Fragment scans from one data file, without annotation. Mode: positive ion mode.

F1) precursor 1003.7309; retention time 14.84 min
ProductMz             Relative intensity
88.1122               16
124.9377              5
142.9482              100
195.0085              3
222.2758              3
230.9328              3
720.9930              4
883.7752              32

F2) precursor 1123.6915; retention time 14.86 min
ProductMz             Relative intensity
142.9479              5
154.8489              4
164.9302              100
237.9334              4
244.8961              28
262.9070              75
672.8487              5
841.2023              5
883.7682              19
1072.4308             4

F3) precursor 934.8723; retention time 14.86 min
ProductMz             Relative intensity
74.0966               100
176.8549              4
634.5762              5
635.5766              4
835.9736              3

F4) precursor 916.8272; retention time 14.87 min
ProductMz             Relative intensity
123.1171              86
507.6143              78
551.2849              81
605.5444              100
808.1341              87
823.3698              89

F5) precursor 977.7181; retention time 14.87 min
ProductMz             Relative intensity
88.1123               84
89.1155               19
142.9483              100
340.3513              5
857.7480              27
921.4797              6

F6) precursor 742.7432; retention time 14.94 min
ProductMz             Relative intensity
59.0497               8
140.8555              6
148.0203              6
181.0825              7
251.9631              7
280.8318              7
510.7651              50
528.7786              100
546.7911              66
565.7173              8

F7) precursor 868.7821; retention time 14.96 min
ProductMz             Relative intensity
95.0856               2
343.0687              1
534.7169              1
566.5242              2
567.5225              2
580.5405              4
581.5410              2
594.5521              5
595.5610              6
868.7806              100

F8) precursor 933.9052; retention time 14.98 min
ProductMz             Relative intensity
88.1122               100
89.1154               5

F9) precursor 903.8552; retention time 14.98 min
ProductMz             Relative intensity
102.9417              15
197.0398              15
428.3112              16
430.0135              16
603.5333              85
604.5356              87
605.5460              100

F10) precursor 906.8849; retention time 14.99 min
ProductMz             Relative intensity
88.1122               100

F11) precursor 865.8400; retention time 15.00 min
ProductMz             Relative intensity
83.0856               100
161.1168              30
180.0222              30
278.0707              29
307.2390              29
564.5439              43
565.5353              56
590.5483              38
593.5532              29
732.9841              30

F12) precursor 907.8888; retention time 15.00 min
ProductMz             Relative intensity
88.1122               100
89.1156               7

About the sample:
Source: Homo sapiens
Acquired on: Thermo Q Exactive Orbitrap
This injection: strain: 22Rv1; extract: butanol-methanol 1:1; genotype: wild type control; material: prostate cancer cells; condition: 22rv1_CTL; chromatography: Reversed phase; Acquity CSH C18 (100 x 2.1mm, 1.7um)
Dataset: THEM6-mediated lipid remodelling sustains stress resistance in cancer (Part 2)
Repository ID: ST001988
